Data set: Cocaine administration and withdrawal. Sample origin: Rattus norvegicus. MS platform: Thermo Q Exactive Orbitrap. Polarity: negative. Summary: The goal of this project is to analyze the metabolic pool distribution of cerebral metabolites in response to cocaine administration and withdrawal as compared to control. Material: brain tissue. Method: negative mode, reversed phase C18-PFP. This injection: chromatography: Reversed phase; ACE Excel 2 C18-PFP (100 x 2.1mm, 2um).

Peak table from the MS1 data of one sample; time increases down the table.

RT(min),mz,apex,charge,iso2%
1.06,530.1,5.9e3,1,-
1.08,254.1,2.0e4,-,-
1.08,362.1,7.8e3,-,-
1.08,183.0,2.2e4,-,-
1.08,165.0,1.3e4,-,-
1.08,926.2,7.8e3,-,-
1.09,849.0,6.6e3,1,-
1.10,865.0,6.6e3,-,-
1.11,299.1,3.6e4,1,-
1.12,286.0,1.2e4,-,-
1.12,577.3,1.6e4,1,9
1.12,622.9,1.2e4,1,11
1.12,702.0,1.1e4,1,-
1.12,693.1,8.8e3,1,-
1.12,322.2,6.9e3,1,8
1.12,443.9,6.2e3,1,18
1.13,542.2,9.9e3,1,-
1.13,355.1,7.1e3,1,-
1.14,276.1,1.9e4,-,-
1.14,553.0,7.0e3,1,13
1.15,233.0,1.0e4,1,-
1.17,361.1,9.3e3,-,-
1.17,929.1,8.3e3,1,-
1.18,359.2,9.9e3,-,-
1.18,330.2,6.1e3,-,-
1.18,544.2,5.9e3,-,-
1.19,216.2,9.6e3,1,-
1.20,358.2,2.0e4,-,-
1.20,180.1,1.4e4,-,-
1.22,235.0,2.2e4,-,-
1.23,191.1,1.8e4,1,-
1.23,190.1,7.0e3,-,-
1.24,236.1,1.6e4,1,-
1.24,206.0,1.4e4,-,-
1.24,299.1,6.7e3,-,-
1.25,466.0,1.4e4,1,-
1.25,494.9,8.0e3,1,-
1.26,277.1,7.0e3,-,-
1.28,461.2,1.4e4,1,10
1.28,396.2,6.7e3,1,-
1.28,243.1,1.7e4,-,-
1.28,335.2,8.8e3,-,-
1.30,575.3,2.7e4,-,-
1.30,215.1,6.3e3,-,-
1.31,398.1,2.0e4,1,-
1.31,499.3,7.9e3,1,19
1.31,137.1,5.8e3,-,-
1.32,582.3,1.3e4,1,-
1.32,273.1,1.2e4,-,-
1.32,588.4,1.0e4,-,-
1.33,473.0,1.5e4,1,-
1.33,370.1,1.3e4,1,11
1.33,433.2,5.7e3,-,-
1.33,385.2,2.1e4,1,-
1.33,802.7,1.6e4,1,17
1.33,515.0,1.1e4,1,-
1.34,329.1,2.9e4,1,-
1.34,760.3,1.0e4,1,-
1.34,623.2,6.8e3,-,-
1.34,379.2,6.6e3,1,-
1.34,360.2,6.4e3,-,-
1.35,883.9,1.5e4,-,-
1.35,224.1,1.1e4,-,-
1.35,849.3,7.4e3,-,-
1.35,148.1,6.6e3,-,-
1.35,503.2,6.3e3,-,-
1.36,820.0,3.1e4,1,-
1.36,188.0,2.7e4,1,-
1.36,841.4,1.8e4,-,-
1.36,957.7,1.7e4,1,9
1.36,116.1,1.4e4,-,-
1.36,581.3,1.4e4,-,-
1.36,362.2,8.6e3,-,-
1.36,858.1,7.5e3,1,-
1.36,401.2,2.8e4,1,-
1.36,274.2,1.8e4,-,-
1.36,661.9,1.3e4,-,-
1.36,358.2,1.3e4,1,-
1.36,545.4,6.3e3,-,-
1.36,599.4,5.9e3,-,-
1.36,983.3,5.7e3,-,-
1.37,922.5,8.4e3,1,-
1.37,260.2,7.6e3,-,-
1.37,473.2,6.0e3,-,-
1.37,340.2,5.8e3,-,-
1.38,194.1,3.0e4,1,-
1.38,521.3,1.8e4,-,-
1.38,197.0,9.0e3,-,-
1.39,546.2,8.6e3,-,-
1.39,472.3,8.2e3,-,-
1.39,306.1,8.2e3,-,-
1.39,520.1,7.4e3,-,-
1.39,281.1,6.4e3,1,-
1.39,412.3,6.4e3,-,-
1.39,155.1,1.0e4,1,-
1.39,341.2,9.1e3,1,20
1.39,200.1,7.0e3,-,-
1.39,276.0,6.7e3,-,-
1.39,588.9,6.4e3,-,-
1.39,578.1,6.0e3,-,-
1.40,423.0,3.8e4,1,12
1.40,386.1,3.3e4,1,-
1.40,360.2,6.9e3,-,-
1.40,373.4,6.7e3,-,-
1.40,370.2,6.3e3,-,-
1.41,329.1,3.1e4,1,-
1.41,461.0,1.1e4,-,-
1.41,404.2,7.6e3,-,-
1.41,173.2,6.8e3,-,-
1.41,417.3,6.1e3,-,-
1.41,381.2,2.5e4,1,-
1.41,723.0,1.2e4,-,-
1.42,529.0,1.4e4,1,-
1.42,146.1,1.0e4,1,-
1.43,374.1,3.4e4,1,-
1.43,476.0,2.9e4,1,8
1.43,302.1,1.2e4,1,-
1.43,380.2,1.2e4,-,-
1.43,231.2,6.9e3,-,-
1.43,490.0,6.1e3,-,-
1.43,346.2,5.7e3,-,-
1.44,204.1,2.8e4,-,-
1.44,290.1,1.3e4,1,-
1.44,422.3,8.3e3,-,-
1.44,160.1,6.6e3,-,-
1.45,709.4,2.0e4,-,-
1.45,454.2,1.8e4,1,15
1.45,317.1,7.9e3,-,-
1.45,389.1,6.3e3,1,-
1.46,224.2,1.1e4,-,-
1.47,236.2,1.4e4,-,-
1.47,394.1,8.6e3,-,-
1.47,453.2,7.8e3,-,-
1.47,272.2,6.5e3,-,-
1.47,482.2,6.3e3,-,-
1.47,484.1,5.6e3,-,-
1.47,243.2,3.5e4,1,8
1.47,440.2,1.4e4,1,-
1.48,350.1,2.9e4,1,19
1.48,465.1,1.5e4,-,-
1.48,256.2,8.4e3,-,-
1.48,400.2,7.7e3,-,-
1.48,583.2,6.1e3,1,-
1.49,221.1,2.9e4,1,-
1.49,324.1,2.3e4,-,-
1.49,167.1,1.6e4,1,-
1.49,541.0,1.4e4,1,-
1.49,219.2,1.0e4,-,-
1.49,650.0,8.9e3,1,-
1.49,469.4,7.3e3,-,-
1.49,289.1,6.6e3,-,-
1.49,279.2,5.7e3,-,-
1.50,206.1,1.8e4,1,-
1.50,301.2,1.1e4,-,-
1.50,419.2,9.7e3,-,-
1.50,633.2,6.1e3,-,-
1.50,622.0,2.3e4,1,-
1.50,302.1,1.6e4,-,-
1.50,259.1,1.3e4,-,-
1.50,475.2,8.6e3,-,-
1.50,700.2,7.0e3,1,29
1.51,257.1,3.1e4,-,-
1.51,274.1,1.8e4,-,-
1.51,476.2,1.2e4,1,-
1.51,229.2,5.9e3,-,-
1.52,451.0,1.5e4,-,-
1.52,503.2,1.3e4,1,-
1.52,755.8,1.2e4,-,-
1.52,228.1,1.1e4,-,-
1.52,452.2,1.0e4,-,-
1.52,627.1,9.5e3,1,-
1.52,629.1,8.8e3,1,24
1.52,973.1,8.7e3,1,-
1.52,620.1,8.1e3,1,-
1.52,305.2,8.1e3,1,-
1.52,833.2,7.0e3,-,-
1.52,813.2,6.5e3,-,-
1.52,607.1,5.9e3,-,-
1.53,567.2,2.6e4,1,-
1.53,681.1,1.8e4,1,-
1.53,199.2,1.0e4,-,-
1.53,330.1,3.5e4,1,-
1.53,835.0,3.4e4,1,9
1.53,444.3,8.7e3,-,-
1.54,542.8,3.6e4,1,-
1.54,135.0,2.3e4,1,-
1.54,208.1,1.4e4,1,-
1.54,865.7,1.1e4,-,-
1.54,551.0,1.0e4,1,-
1.54,712.1,7.9e3,1,-
1.54,824.9,7.8e3,-,-
1.54,301.2,7.5e3,-,-
1.54,293.2,6.9e3,-,-
1.55,719.3,5.6e3,1,-
1.56,859.0,2.2e4,1,9
1.56,420.2,1.9e4,-,-
1.56,229.0,1.2e4,1,-
1.56,964.6,7.6e3,1,-
1.56,987.2,6.6e3,-,-
1.56,264.1,6.3e3,-,-
1.56,372.2,3.2e4,1,-
1.56,753.0,1.9e4,1,-
1.56,393.1,1.8e4,-,-
1.56,591.3,1.7e4,1,12
1.56,634.1,8.8e3,-,-
1.56,810.0,6.4e3,-,-
1.57,664.0,1.3e4,-,-
1.57,378.2,1.1e4,-,-
1.57,478.1,8.1e3,1,-
1.57,971.4,6.4e3,1,-
1.57,243.2,6.0e3,-,-
1.58,935.0,2.0e4,1,15
1.58,663.0,1.3e4,-,-
1.58,126.0,1.0e4,-,-
1.58,947.0,9.9e3,1,-
1.59,259.2,3.0e4,1,-
1.59,284.1,2.7e4,1,-
1.59,768.9,1.8e4,1,-
1.59,825.0,1.3e4,1,-
1.59,374.0,6.9e3,-,-
1.59,977.3,6.7e3,-,-
1.59,587.2,6.7e3,-,-
1.59,882.0,5.7e3,1,-
1.59,694.9,2.9e4,1,-
1.59,977.8,2.7e4,1,22
1.59,330.1,1.5e4,-,-
1.59,316.1,1.5e4,-,-
1.59,295.0,8.3e3,1,-
1.59,897.0,6.2e3,-,-
1.60,383.2,2.4e4,1,-
1.60,134.1,1.5e4,-,-
1.60,481.2,9.2e3,-,-
1.60,240.1,9.0e3,-,-
1.60,187.1,6.3e3,-,-
1.60,315.1,6.0e3,-,-
1.61,228.0,1.4e4,-,-
1.61,435.1,1.2e4,-,-
1.61,540.3,7.2e3,-,-
1.62,251.1,3.2e4,-,-
1.62,393.1,1.6e4,-,-
1.62,452.2,1.0e4,1,-
1.62,325.2,9.0e3,1,-
1.63,245.0,1.7e4,-,-
1.63,436.2,1.6e4,-,-
1.63,618.4,1.3e4,-,-
1.63,590.1,1.2e4,-,-
1.63,454.2,1.1e4,1,-
1.63,158.1,9.1e3,-,-
1.63,542.3,1.3e4,-,-
1.63,677.3,1.0e4,1,-
1.63,445.2,6.1e3,1,-
1.64,619.1,2.3e4,1,17
1.64,164.1,2.3e4,-,-
1.64,316.1,1.7e4,1,-
1.64,549.0,1.2e4,-,-
1.64,442.1,9.0e3,-,-
1.64,429.2,7.3e3,-,-
1.65,192.0,2.0e4,-,-
1.65,650.2,1.1e4,1,-
1.65,486.0,9.6e3,1,-
1.65,421.1,7.3e3,-,-
1.66,437.3,2.1e4,1,-
1.66,544.1,1.0e4,-,-
1.66,137.0,8.9e3,-,-
1.66,434.1,7.8e3,-,-
1.66,242.1,7.6e3,-,-
1.66,488.1,7.5e3,1,-
1.66,464.1,6.0e3,1,-
1.66,176.0,3.4e4,1,-
1.66,269.1,1.0e4,1,-
1.66,520.1,9.4e3,-,-
1.66,175.1,8.6e3,-,-
1.66,777.1,7.5e3,-,-
1.66,764.2,6.1e3,-,-
1.67,250.1,3.2e4,-,-
1.67,160.0,2.8e4,1,-
1.67,475.2,2.4e4,1,13
1.67,259.1,1.7e4,-,-
1.67,266.1,9.0e3,-,-
1.67,955.4,8.8e3,1,26
1.68,400.1,2.9e4,1,-
1.68,227.2,9.9e3,-,-
1.68,384.3,9.4e3,-,-
1.68,466.2,6.0e3,-,-
1.69,739.0,3.4e4,1,-
1.69,761.2,1.6e4,-,-
1.69,467.0,9.9e3,-,-
1.69,391.1,8.5e3,1,-
1.69,635.3,7.3e3,1,-
1.69,229.2,7.1e3,-,-
1.69,244.2,5.9e3,-,-
1.70,375.2,6.2e3,-,-
1.70,395.2,5.8e3,-,-
1.70,257.2,3.0e4,-,-
1.70,976.5,2.1e4,1,15
1.70,314.1,2.0e4,1,-
1.70,274.1,1.3e4,-,-
1.70,496.0,1.2e4,-,-
1.70,256.3,1.2e4,-,-
1.70,125.1,8.9e3,-,-
1.70,499.2,7.6e3,-,-
1.71,258.2,2.0e4,-,-
1.71,447.2,8.4e3,1,-
1.71,281.2,7.7e3,-,-
1.72,454.3,7.9e3,-,-
1.73,288.0,2.2e4,1,-
1.73,400.2,2.1e4,-,-
1.73,549.2,9.8e3,1,-
1.73,650.3,6.9e3,-,-
1.73,251.2,5.6e3,-,-
1.73,383.2,3.1e4,1,13
1.73,362.2,1.1e4,1,-
1.73,469.3,8.8e3,1,-
1.74,719.3,2.5e4,1,-
1.74,514.0,7.3e3,-,-
1.74,695.6,6.6e3,-,-
1.75,562.2,9.6e3,1,-
1.75,535.1,8.5e3,-,-
1.75,398.2,7.5e3,1,-
1.75,365.1,6.7e3,-,-
1.75,187.1,6.3e3,-,-
1.76,560.2,9.3e3,-,-
1.76,541.9,8.1e3,-,-
1.77,313.1,3.0e4,-,-
1.77,257.1,1.7e4,-,-
1.77,637.0,5.9e3,-,-
1.77,684.2,2.0e4,1,25
1.77,467.0,1.4e4,-,-
1.77,501.1,6.3e3,-,-
1.78,738.8,3.0e4,1,-
1.78,190.1,2.3e4,1,-
1.78,977.0,1.2e4,-,-
1.78,761.2,1.0e4,-,-
1.78,979.0,8.0e3,1,-
1.78,352.1,7.0e3,-,-
1.78,828.2,5.6e3,1,-
1.79,900.0,2.3e4,1,-
1.79,609.3,2.2e4,1,-
1.79,130.1,2.1e4,-,-
1.79,390.1,1.6e4,1,-
1.79,593.3,1.3e4,1,22
1.79,458.3,1.2e4,-,-
1.79,661.1,1.2e4,-,-
1.79,902.0,9.2e3,1,-
1.79,551.0,8.4e3,-,-
1.79,561.3,7.9e3,-,-
1.79,751.0,5.7e3,1,-
1.79,607.3,3.6e4,1,-
1.79,468.0,7.3e3,-,-
1.79,647.2,6.8e3,1,-
1.79,522.2,6.6e3,-,-
1.79,685.4,6.4e3,-,-
1.79,592.3,6.1e3,-,-
1.79,704.7,6.1e3,-,-
1.80,395.1,3.1e4,1,-
1.80,971.2,9.7e3,-,-
1.81,428.2,6.0e3,1,-
1.81,710.3,6.0e3,-,-
1.82,187.2,1.3e4,-,-
1.82,419.2,8.8e3,-,-
1.82,153.1,7.8e3,-,-
1.82,637.0,5.6e3,-,-
1.83,240.1,2.1e4,-,-
1.83,443.3,1.2e4,-,-
1.83,444.2,9.9e3,1,-
1.83,374.2,7.2e3,-,-
1.83,436.2,3.2e4,1,-
1.84,341.1,3.5e4,1,7
1.84,386.1,1.2e4,-,-
1.84,270.1,1.2e4,-,-
1.84,672.3,6.8e3,-,-
1.85,304.1,8.3e3,1,-
1.85,536.3,7.0e3,-,-
1.85,531.3,6.9e3,-,-
1.86,272.0,3.6e4,1,-
1.86,352.1,2.5e4,1,-
1.86,286.1,1.2e4,-,-
1.86,854.2,1.1e4,-,-
1.86,452.3,7.9e3,-,-
1.87,284.9,2.3e4,-,-
1.87,499.2,2.3e4,1,18
1.87,241.0,2.1e4,-,-
1.87,125.0,1.0e4,-,-
1.87,767.8,6.9e3,-,-
1.87,530.3,6.7e3,-,-
1.88,356.2,1.1e4,-,-
1.88,349.2,1.1e4,-,-
1.88,650.3,7.7e3,-,-
1.88,357.2,5.7e3,-,-
1.89,526.3,3.6e4,1,15
1.89,414.2,2.3e4,1,-
1.89,775.3,1.9e4,-,-
1.89,331.1,1.9e4,-,-
1.89,540.4,1.3e4,1,-
1.89,551.2,1.3e4,1,-
1.89,385.2,1.1e4,-,-
1.89,296.2,1.0e4,-,-
1.89,239.1,8.9e3,-,-
1.89,332.2,8.9e3,-,-
1.89,242.1,6.4e3,-,-
